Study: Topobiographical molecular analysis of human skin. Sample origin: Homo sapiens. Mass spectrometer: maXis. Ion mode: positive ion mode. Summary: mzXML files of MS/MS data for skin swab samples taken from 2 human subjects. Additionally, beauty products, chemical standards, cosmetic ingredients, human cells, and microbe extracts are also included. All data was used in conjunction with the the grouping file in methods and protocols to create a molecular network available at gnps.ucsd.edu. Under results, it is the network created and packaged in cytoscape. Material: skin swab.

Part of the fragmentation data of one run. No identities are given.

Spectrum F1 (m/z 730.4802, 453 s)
LARGE (over 33%) at m/z 633.4564.
MEDIUM (8 to 33%) at m/z 634.4572, 635.4627, 615.4432.
SMALL (up to 8%) at m/z 713.5323, 636.4691, 117.0920, 629.5001, 173.1484, 237.0682, 589.4293, 647.3505, 133.0857, 649.4294, 359.7596, 188.1053, 728.4941, 151.0721, 251.0467, 615.3434, 714.5364.

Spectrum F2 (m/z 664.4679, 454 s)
LARGE (over 33%) at m/z 584.4728, 585.4761, 589.4294.
MEDIUM (8 to 33%) at m/z 567.4512, 568.4511, 586.4821.
SMALL (up to 8%) at m/z 661.4811, 587.4748, 614.3946, 348.2277, 133.0853, 373.2443, 417.0117, 142.9373, 442.5424, 589.2748, 302.7142, 372.2321, 491.2945, 285.2828, 286.2945, 569.4770.

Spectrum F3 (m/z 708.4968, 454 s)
LARGE (over 33%) at m/z 628.4995, 629.5006.
MEDIUM (8 to 33%) at m/z 633.4596, 611.4739, 365.1368, 630.5029, 612.4957, 705.5115, 366.1398, 613.5156.
SMALL (up to 8%) at m/z 133.0861, 269.2874, 177.1155, 706.4999, 705.4659, 193.1450, 317.7038, 333.1789, 135.0947, 702.9925, 207.0986, 212.0171.

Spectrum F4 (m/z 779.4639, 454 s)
LARGE (over 33%) at m/z 659.4716, 678.4821, 679.4865, 660.4765, 677.4789.
MEDIUM (8 to 33%) at m/z 691.3776, 661.4864, 617.4412, 177.1119, 680.4868, 699.5230, 479.3290, 261.1158, 353.1509, 466.2523, 237.0762, 258.0183, 771.0262, 777.8979, 139.1407, 303.7252, 465.4070.

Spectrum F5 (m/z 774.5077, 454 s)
LARGE (over 33%) at m/z 677.4822, 678.4839.
MEDIUM (8 to 33%) at m/z 679.4857.
SMALL (up to 8%) at m/z 659.4737, 757.4387, 680.4774, 674.5198, 146.0928, 673.5159, 693.4512.

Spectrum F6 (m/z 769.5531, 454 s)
LARGE (over 33%) at m/z 672.5244, 677.4807, 673.5298.
MEDIUM (8 to 33%) at m/z 678.4863.
SMALL (up to 8%) at m/z 693.4548, 478.0154, 201.1479, 251.0782, 556.9885, 674.5347, 133.0866, 267.2457, 353.2094, 333.8688, 752.4796, 764.2618, 109.0264, 145.0176, 146.0921, 221.1365, 253.2914, 331.1679.

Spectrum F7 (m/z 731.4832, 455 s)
LARGE (over 33%) at m/z 633.4554, 634.4584.
MEDIUM (8 to 33%) at m/z 615.4437, 635.4644.
SMALL (up to 8%) at m/z 616.4492, 117.0899, 173.1514, 287.1490, 175.1317, 571.4066, 729.3735, 309.1254, 649.4199, 283.1097, 133.0866.

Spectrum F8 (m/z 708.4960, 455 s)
LARGE (over 33%) at m/z 628.4989, 629.5005, 365.1358.
MEDIUM (8 to 33%) at m/z 633.4476, 630.5061, 611.4743, 612.4785.
SMALL (up to 8%) at m/z 337.1076, 627.4562, 435.3948, 397.2603, 706.4810, 325.2826, 359.2887, 569.0038, 640.7631, 362.2568, 399.2455, 507.1663, 545.3528, 571.4203, 573.4467.

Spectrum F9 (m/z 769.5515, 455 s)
LARGE (over 33%) at m/z 672.5272, 677.4820, 673.5264.
MEDIUM (8 to 33%) at m/z 674.5379.
SMALL (up to 8%) at m/z 419.2561, 429.3055, 656.4899, 678.4916, 546.3654, 117.0878, 205.1207, 523.2765, 185.0557, 119.0819, 751.5662, 757.4432, 234.0688, 480.3004, 353.2956, 127.1491, 141.0894, 173.1519.

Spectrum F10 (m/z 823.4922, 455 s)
LARGE (over 33%) at m/z 703.4987, 722.5114, 704.4974, 723.5117.
MEDIUM (8 to 33%) at m/z 735.3853, 724.5234, 721.5087, 743.5593, 441.2227, 705.5142, 700.5611, 287.1430, 744.5606, 503.2472, 167.0342, 288.1512, 617.4391, 188.1518, 271.1636, 466.1839, 717.9861, 736.9200.

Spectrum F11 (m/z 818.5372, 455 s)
LARGE (over 33%) at m/z 721.5079, 722.5099.
MEDIUM (8 to 33%) at m/z 723.5118.
SMALL (up to 8%) at m/z 717.5536, 703.4918, 718.5620, 724.5158, 716.5555, 327.1380.

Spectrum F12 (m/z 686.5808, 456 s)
LARGE (over 33%) at m/z 589.4289, 669.5103, 590.4346.
MEDIUM (8 to 33%) at m/z 670.5192, 221.1395, 681.9821, 605.3920, 299.7710, 459.2771, 142.9409, 295.6853, 485.8587, 647.4235, 233.0722, 325.2934, 443.3586, 299.2841, 643.4232, 177.1129, 209.0690, 251.0815, 354.2267.

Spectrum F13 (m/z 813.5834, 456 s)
LARGE (over 33%) at m/z 716.5522, 721.5065, 717.5547.
MEDIUM (8 to 33%) at m/z 718.5583, 719.5627.
SMALL (up to 8%) at m/z 722.5115, 699.5277, 173.1184, 133.0878, 419.2437, 154.0953, 700.5347, 795.5757, 335.3893, 737.4814, 797.5067, 150.0282, 296.2633, 119.0884, 164.1305, 230.1494, 477.2770.

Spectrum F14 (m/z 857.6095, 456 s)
LARGE (over 33%) at m/z 765.5344, 760.5771, 441.2287.
MEDIUM (8 to 33%) at m/z 761.5823, 442.2276, 762.5886, 743.5464, 766.5358, 758.5327.
SMALL (up to 8%) at m/z 457.1917, 111.1164, 763.5972, 757.5314, 89.0638, 209.1006, 463.2434, 765.8956, 133.0835, 167.1061, 236.1082, 287.1700, 550.2806.

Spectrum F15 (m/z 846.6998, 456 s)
LARGE (over 33%) at m/z 339.2878, 173.1556, 419.2405, 829.6174, 231.1924, 334.3271, 436.2297, 355.2634, 307.2477, 289.2343, 435.2177, 751.5078.
MEDIUM (8 to 33%) at m/z 722.5092, 347.2763, 765.5464, 721.5256, 752.5101, 844.0998, 340.2898, 405.3091, 330.2363, 586.3347.

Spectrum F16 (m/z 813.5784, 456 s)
LARGE (over 33%) at m/z 721.5061, 716.5500, 717.5542.
MEDIUM (8 to 33%) at m/z 718.5527, 397.2560, 317.3048, 334.3291, 419.2423, 420.2445, 502.3510, 339.2890, 441.2261, 414.2905, 171.1004, 722.5069, 810.5116.
SMALL (up to 8%) at m/z 801.4879, 451.7072, 657.5803, 737.3948, 795.6036, 91.0542.

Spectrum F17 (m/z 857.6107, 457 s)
LARGE (over 33%) at m/z 441.2283, 760.5789, 765.5359, 761.5825.
MEDIUM (8 to 33%) at m/z 758.5198, 757.5294, 442.2271, 766.5345, 853.6125, 309.2808, 854.6309, 443.2251, 475.1969, 173.1244, 107.0735, 383.3149, 397.1176, 442.3126, 757.6261, 99.1173, 135.1178, 425.2000.

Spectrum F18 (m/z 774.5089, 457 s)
LARGE (over 33%) at m/z 677.4810, 678.4849.
MEDIUM (8 to 33%) at m/z 679.4824, 419.2465, 672.5281.
SMALL (up to 8%) at m/z 339.2806, 420.2481, 188.1436, 479.3727, 147.1032, 365.1421, 333.1863, 340.2895, 659.4987, 397.2602, 413.2431, 509.3400, 612.7621, 674.5266, 211.2478, 253.1333, 299.2583.

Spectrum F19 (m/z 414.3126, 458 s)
LARGE (over 33%) at m/z 317.3045, 107.0702.
MEDIUM (8 to 33%) at m/z 187.0276, 318.3112, 117.0924, 397.2631.
SMALL (up to 8%) at m/z 175.1313, 221.1336, 197.1220, 113.1374, 119.0840, 124.9872, 412.3491, 105.0362, 109.0741, 177.0909, 249.1790, 353.2976, 399.3290, 141.1638, 187.1440, 189.0308.

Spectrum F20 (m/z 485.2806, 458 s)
LARGE (over 33%) at m/z 441.2248, 442.2273, 142.9381, 443.2314.
MEDIUM (8 to 33%) at m/z 482.3705, 125.9359, 483.3628, 339.2877, 405.3524, 361.2772, 129.0946, 362.3553, 444.2338, 311.1783, 131.0833, 163.0218, 469.3498, 253.8898, 257.2446, 299.3029, 209.1177, 241.2404.

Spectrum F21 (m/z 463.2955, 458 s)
LARGE (over 33%) at m/z 383.3134, 339.2868.
MEDIUM (8 to 33%) at m/z 384.3163, 419.2408, 340.2886, 420.2444, 385.3158, 133.0854.
SMALL (up to 8%) at m/z 425.3214, 341.2890, 443.3542, 449.3847, 239.1544, 349.2004, 318.2037, 439.2487, 181.0852, 421.2364, 295.1931, 301.2908, 306.1554, 364.2877.

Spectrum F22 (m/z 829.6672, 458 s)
LARGE (over 33%) at m/z 173.1537, 231.1961, 339.2881, 441.2233, 289.2356.
MEDIUM (8 to 33%) at m/z 115.1105, 419.2422, 309.2804, 174.1557, 117.0903, 232.1986, 334.3328, 485.2475, 249.2057, 405.3161, 347.2807, 811.5826, 233.1778, 175.1316, 310.2792, 437.2361, 149.1343.

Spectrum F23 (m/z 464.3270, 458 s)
LARGE (over 33%) at m/z 339.2867, 383.3136, 419.2432.
MEDIUM (8 to 33%) at m/z 340.2901, 384.3146, 420.2407, 385.3197.
SMALL (up to 8%) at m/z 239.1491, 421.2361, 428.3605, 341.2910, 257.2489, 409.3494, 207.1444, 450.3767, 233.1761, 449.3795, 177.1288, 123.0896, 151.1137, 205.1121, 299.0553.

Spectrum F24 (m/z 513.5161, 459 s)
LARGE (over 33%) at m/z 257.2471, 239.2347.
MEDIUM (8 to 33%) at m/z 283.1760, 511.3517, 177.0893, 258.2505, 510.3524, 494.4119, 240.2424, 119.0840, 109.1012, 284.1747, 381.2089, 275.2550, 321.2413, 354.2483, 355.2513, 511.4407, 108.0880, 453.2217.
SMALL (up to 8%) at m/z 170.9756, 429.4990.

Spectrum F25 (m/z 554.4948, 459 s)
LARGE (over 33%) at m/z 537.4377, 538.4384.
MEDIUM (8 to 33%) at m/z 327.2018, 133.0861, 299.2924, 141.1137, 343.3203.
SMALL (up to 8%) at m/z 177.1124, 512.2966, 328.1982, 371.0982, 313.2092, 449.3917, 492.1812, 147.0839, 471.3636, 155.1918, 155.1014, 255.2687, 539.4459, 298.0797, 372.2694.

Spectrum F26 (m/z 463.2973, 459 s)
LARGE (over 33%) at m/z 339.2878, 383.3133, 419.2438.
MEDIUM (8 to 33%) at m/z 340.2918, 384.3161, 449.3797, 420.2383.
SMALL (up to 8%) at m/z 239.1505, 445.3705, 303.2784, 341.2949, 346.2087, 207.1673, 263.1792, 119.0840, 191.0920, 361.3340, 413.3335, 201.1677, 299.0587, 99.0421, 156.1257.

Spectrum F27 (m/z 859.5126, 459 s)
LARGE (over 33%) at m/z 441.2270, 442.2277.
MEDIUM (8 to 33%) at m/z 142.9404, 361.2708, 765.5469, 513.3547, 766.5722, 760.5760, 762.5826, 766.5321, 856.6398, 443.2181, 857.5501, 89.8705, 143.1347, 448.3667, 143.1062, 163.0776, 425.2779, 531.3066, 598.4124, 611.4978.

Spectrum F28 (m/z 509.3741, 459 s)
LARGE (over 33%) at m/z 283.1742, 493.4078, 383.3132, 109.1019.
MEDIUM (8 to 33%) at m/z 494.4126, 427.3396, 441.2273, 107.0837, 371.2497, 463.2724, 471.2010, 495.4041, 442.2274, 347.2156, 353.2449, 257.2494, 284.1740, 428.3357, 239.1502, 204.1707, 300.2909, 93.0686.

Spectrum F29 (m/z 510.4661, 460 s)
LARGE (over 33%) at m/z 493.4083, 283.1754.
MEDIUM (8 to 33%) at m/z 494.4125, 133.0864, 177.1092, 354.2527, 371.2550, 383.3113, 257.2436, 343.3193, 299.2955, 384.3076, 155.0840, 221.1353, 495.4183.
SMALL (up to 8%) at m/z 195.1230, 284.1770, 441.2253, 239.2339, 442.2203, 116.0616, 121.0983.

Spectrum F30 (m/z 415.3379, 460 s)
LARGE (over 33%) at m/z 317.3067, 334.3293, 397.2615, 318.3058.
MEDIUM (8 to 33%) at m/z 339.2856, 335.3371, 107.0700, 187.0268, 175.1296, 233.1750, 117.0900, 291.2137, 396.4155, 398.2679, 115.1106, 399.3285, 234.1729, 173.1528, 366.4067, 397.4288, 413.3239, 159.1158.

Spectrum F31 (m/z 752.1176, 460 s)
LARGE (over 33%) at m/z 117.0912, 173.1532, 115.1114, 744.0661, 233.1794, 743.0663, 174.1565, 745.5281, 269.7149.
MEDIUM (8 to 33%) at m/z 429.2760, 365.1423, 743.5636, 693.3644, 746.0221, 381.2529, 437.3131, 125.0961, 378.7996, 744.5434, 725.0989, 185.1313, 231.1966.

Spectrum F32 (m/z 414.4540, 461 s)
LARGE (over 33%) at m/z 317.3039, 396.4214, 107.0705, 397.4227, 187.0242.
MEDIUM (8 to 33%) at m/z 233.1712, 318.3061, 412.3123, 175.1318, 135.0807, 109.0989, 341.2764, 411.3045, 141.1128, 367.2723, 142.0733, 143.1013, 218.2044, 298.2682, 309.2253, 378.4590, 397.2597.

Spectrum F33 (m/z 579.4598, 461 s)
LARGE (over 33%) at m/z 570.9194, 133.0862, 571.4102, 571.9193, 441.2311, 295.7020, 577.3136, 577.3994, 357.3312, 384.2945, 444.2921.
MEDIUM (8 to 33%) at m/z 541.2853, 570.9729, 400.2651, 571.3625, 131.0672, 242.1985, 269.2873, 538.1793, 569.9282, 573.3776, 134.0912.

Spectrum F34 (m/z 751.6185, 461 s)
LARGE (over 33%) at m/z 173.1547, 115.1113, 231.1980, 365.1395, 743.0536, 175.1342.
MEDIUM (8 to 33%) at m/z 233.1718, 117.0919, 234.1750, 176.1351, 115.0756, 311.2182, 541.6533, 743.5574, 745.5291, 512.2871, 101.0933, 514.2825, 747.5922, 158.1232, 309.2101, 357.2899.

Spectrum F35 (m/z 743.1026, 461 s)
LARGE (over 33%) at m/z 173.1527, 231.1936, 298.7411, 117.0915, 327.7518, 356.7752, 309.2758.
MEDIUM (8 to 33%) at m/z 330.2429, 269.7232, 233.1743, 299.7396, 735.5596, 115.1112, 472.8616, 232.1943, 385.8101, 365.7953, 581.4116, 741.5491, 347.2827, 656.5043, 740.5388.

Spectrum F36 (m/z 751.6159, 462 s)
LARGE (over 33%) at m/z 117.0912, 173.1534, 115.1108, 231.1917, 159.1333, 174.1503, 744.0494.
MEDIUM (8 to 33%) at m/z 397.1778, 270.2146, 743.6646, 562.4113, 745.5525, 176.1325, 249.2071, 749.4156, 659.4659, 688.9476, 424.3350, 427.3012, 657.0240, 747.4266, 272.1988.

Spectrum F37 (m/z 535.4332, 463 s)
LARGE (over 33%) at m/z 527.3862, 526.8889, 529.3685, 529.8624, 133.0854.
MEDIUM (8 to 33%) at m/z 415.2636, 527.8946, 406.7504, 111.0723, 371.2381, 527.5380, 528.2267, 410.7948, 493.0146, 124.0807, 144.9601, 161.1436, 190.1203, 314.8610, 472.1967, 177.1133, 181.0067.

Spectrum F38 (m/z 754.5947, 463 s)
LARGE (over 33%) at m/z 751.5733, 752.0757, 752.5754.
MEDIUM (8 to 33%) at m/z 753.0750, 173.1531.
SMALL (up to 8%) at m/z 231.1969, 115.1129, 117.0903, 743.0665, 744.0652, 157.1259, 233.1735, 371.2419, 366.1304, 751.7855, 743.5624, 269.7117, 738.5341, 272.1989, 291.2153, 744.5526, 746.6336.

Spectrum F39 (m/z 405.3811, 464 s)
LARGE (over 33%) at m/z 195.1219.
MEDIUM (8 to 33%) at m/z 133.0854, 141.1643, 177.1118, 196.1248, 142.1706, 134.0913, 117.0942, 107.0705, 195.0645, 233.2208, 251.0544.
SMALL (up to 8%) at m/z 151.0955, 197.1303, 360.3255, 359.2357, 361.3318, 113.1310, 299.2923, 380.8339, 178.1130, 211.2405.

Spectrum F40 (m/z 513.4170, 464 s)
LARGE (over 33%) at m/z 504.8750, 505.3760.
MEDIUM (8 to 33%) at m/z 505.8740, 507.3549, 384.2344, 133.0863, 481.3505, 177.0916, 506.8881, 507.8489, 131.0725, 475.2099, 506.3701, 510.4332, 357.3315, 511.3322.
SMALL (up to 8%) at m/z 377.7943, 493.2194, 510.3588, 407.8184, 199.1228, 278.2214.

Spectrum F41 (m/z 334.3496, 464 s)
LARGE (over 33%) at m/z 107.0700, 317.3053.
MEDIUM (8 to 33%) at m/z 149.0600, 105.0362, 318.3089, 125.1028.
SMALL (up to 8%) at m/z 108.0735, 111.1205, 295.2237, 125.1346, 91.0542, 183.1027, 301.0630, 127.1480, 155.1820, 319.3076, 320.0825, 141.1627, 150.0616, 255.2683, 211.2405.

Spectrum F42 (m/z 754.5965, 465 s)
LARGE (over 33%) at m/z 751.5740, 752.0767, 752.5747.
MEDIUM (8 to 33%) at m/z 753.0746, 117.0907, 231.1954, 173.1539, 115.1115, 743.0605, 175.1333.
SMALL (up to 8%) at m/z 744.0656, 743.5651, 233.1721, 340.2894, 339.2868, 752.2119, 290.2438, 133.0826, 752.5081, 174.1556, 327.7648, 566.3745.

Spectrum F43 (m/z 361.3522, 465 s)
LARGE (over 33%) at m/z 163.0762, 105.0333.
MEDIUM (8 to 33%) at m/z 151.0966, 164.0799, 106.0356, 339.2202, 211.2420, 133.0843.
SMALL (up to 8%) at m/z 227.2299, 152.0985, 181.0852, 113.1323, 138.9649, 105.0709, 357.2382, 111.9857, 131.0241, 274.1278, 267.2689.

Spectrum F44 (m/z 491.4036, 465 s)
LARGE (over 33%) at m/z 482.8580, 483.3615, 485.3390.
MEDIUM (8 to 33%) at m/z 483.8647, 485.8441, 102.0684, 177.1138, 484.3575, 373.2183, 473.3627, 181.1093, 313.3072, 486.3497.
SMALL (up to 8%) at m/z 254.1370, 471.3334, 489.3578, 348.7213, 488.3813, 105.0709, 134.0914, 224.1684, 232.1351.

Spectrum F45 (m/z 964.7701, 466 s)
LARGE (over 33%) at m/z 947.6722, 381.1970, 611.3207, 753.0743, 311.2133, 129.0675, 186.0984, 270.2345, 326.0503, 961.6008, 134.0891, 523.3585, 287.2102, 339.2793, 387.2665, 421.1387, 445.3030, 466.3278, 565.9583, 649.4077, 683.3601, 133.0840.

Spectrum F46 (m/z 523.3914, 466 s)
LARGE (over 33%) at m/z 211.0946, 521.3394, 313.2737, 521.2208, 309.2775, 503.3897, 507.4330, 520.4708, 485.2555, 486.2617, 125.0939, 267.1238.
MEDIUM (8 to 33%) at m/z 225.2204, 310.2789, 95.0507, 181.0852, 201.8874, 259.1661, 298.2479, 311.2835, 325.2189, 339.2303.

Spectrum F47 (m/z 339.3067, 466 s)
LARGE (over 33%) at m/z 337.1053.
SMALL (up to 8%) at m/z 145.0032, 213.1766, 296.2665, 209.1838, 163.0741, 337.2339, 139.1478, 321.1968, 335.9681, 322.2146, 337.2676, 189.0004.

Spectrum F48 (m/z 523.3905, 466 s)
LARGE (over 33%) at m/z 325.2224, 521.3404, 521.2128, 177.1128, 257.2499, 310.2813, 507.4219, 485.2493, 479.3942, 309.2820, 520.4723.
MEDIUM (8 to 33%) at m/z 283.1830, 95.0856, 117.0920, 241.1508, 307.8518, 461.3284, 254.2447, 381.2108, 502.1162, 149.1381, 204.1848.

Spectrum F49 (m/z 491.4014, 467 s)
LARGE (over 33%) at m/z 482.8624, 483.3582.
MEDIUM (8 to 33%) at m/z 485.3384, 489.3640, 121.1014, 483.8598, 485.8315, 362.2186, 474.3474, 489.3165, 315.2280, 489.2606, 457.3677, 123.1182, 143.0824, 149.1332, 203.1577, 205.1091, 295.6987, 373.2212, 225.2532, 477.3808.

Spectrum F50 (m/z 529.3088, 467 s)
LARGE (over 33%) at m/z 450.4146, 142.9394, 413.2589, 207.1041, 219.1746, 287.1964, 428.0699, 123.0420, 133.0900, 134.0912, 425.3184, 265.1656, 495.3589, 126.1031, 310.8729, 311.1639, 316.2346, 403.3496, 434.4156, 118.0901, 119.0882, 193.1172.

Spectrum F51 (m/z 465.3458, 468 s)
LARGE (over 33%) at m/z 383.3123.
MEDIUM (8 to 33%) at m/z 384.3170, 463.2690, 385.3259.
SMALL (up to 8%) at m/z 336.1730, 166.0922, 185.1351, 151.0744, 212.1269, 235.2074, 273.2494, 340.2052, 309.1856, 78.9811, 311.2025, 108.0941, 164.0793, 203.1348, 357.3462, 147.1103, 169.0622, 177.1114.

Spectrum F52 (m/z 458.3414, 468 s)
LARGE (over 33%) at m/z 361.3312.
MEDIUM (8 to 33%) at m/z 151.0969, 362.3354.
SMALL (up to 8%) at m/z 378.3604, 133.0843, 152.1010, 313.2731, 299.2939, 309.2781, 231.0527.

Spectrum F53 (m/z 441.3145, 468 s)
LARGE (over 33%) at m/z 151.0958, 361.3321, 133.0855.
MEDIUM (8 to 33%) at m/z 362.3351, 177.1074, 415.2553, 363.3428, 387.3014, 425.3773, 157.0062.
SMALL (up to 8%) at m/z 111.1184, 144.0816, 169.0157, 318.1892, 438.3344, 105.0688, 113.1352, 127.1143, 146.0920, 148.0910, 173.1399, 221.1456.

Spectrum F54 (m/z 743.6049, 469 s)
LARGE (over 33%) at m/z 173.1537, 231.1952, 115.1115, 269.7180, 117.0918, 298.7396.
MEDIUM (8 to 33%) at m/z 327.7602, 405.3219, 289.2372, 175.1323, 443.8453, 272.1983, 647.4758, 415.3161, 357.2797, 347.2749, 299.2472, 270.2173, 243.1803, 291.2182, 385.8044, 160.1431.

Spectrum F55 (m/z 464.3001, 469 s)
LARGE (over 33%) at m/z 383.3128, 384.3162.
SMALL (up to 8%) at m/z 385.3188.

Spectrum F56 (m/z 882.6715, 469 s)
LARGE (over 33%) at m/z 485.2512, 879.6710, 486.2542, 878.6678, 880.6642.
MEDIUM (8 to 33%) at m/z 861.6422, 383.3142, 231.0578, 354.2524, 599.4481, 183.1456, 271.1599, 458.3395, 195.0672, 341.1663, 474.0287, 159.1308, 291.2471, 439.2900, 470.0116, 165.0664, 173.1526.

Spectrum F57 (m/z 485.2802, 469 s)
LARGE (over 33%) at m/z 483.3686, 142.9388.
MEDIUM (8 to 33%) at m/z 406.3922, 482.3683, 135.1154, 465.2867, 383.3087, 445.3795, 239.2383, 405.3543.
SMALL (up to 8%) at m/z 381.3004, 107.0857, 172.0997, 201.0914, 141.1143, 373.8051, 196.1197, 125.0938, 201.1562, 446.7869, 466.2692, 99.0460.

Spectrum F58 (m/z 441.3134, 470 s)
LARGE (over 33%) at m/z 361.3312, 151.0964.
MEDIUM (8 to 33%) at m/z 362.3343, 133.0857.
SMALL (up to 8%) at m/z 152.1001, 299.2948, 313.2753, 127.1502, 255.2668, 124.0797, 283.2513, 363.3290, 368.3018, 439.3526, 191.1798, 233.1691, 358.7420, 120.0949, 153.1008, 439.2936, 117.0889, 155.0914.

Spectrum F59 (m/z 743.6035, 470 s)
LARGE (over 33%) at m/z 173.1528, 231.1959, 289.2363, 175.1319, 233.1736.
MEDIUM (8 to 33%) at m/z 115.1113, 269.7213, 117.0913, 298.7410, 232.2011, 347.2819, 241.1965, 330.2347, 299.2450, 365.7926, 405.3144, 356.7860, 485.2475, 328.2655, 741.4966, 301.2220, 327.7621.

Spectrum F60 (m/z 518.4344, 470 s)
LARGE (over 33%) at m/z 483.3641, 227.1268, 484.3710.
MEDIUM (8 to 33%) at m/z 245.1393, 313.2738, 177.0881, 479.2336, 481.3453, 303.2158, 485.3736, 125.0964, 497.2436, 463.2735, 482.3513, 243.1302, 378.2115.
SMALL (up to 8%) at m/z 123.0454, 175.8529, 233.1114, 421.3506, 181.0556, 301.1974.
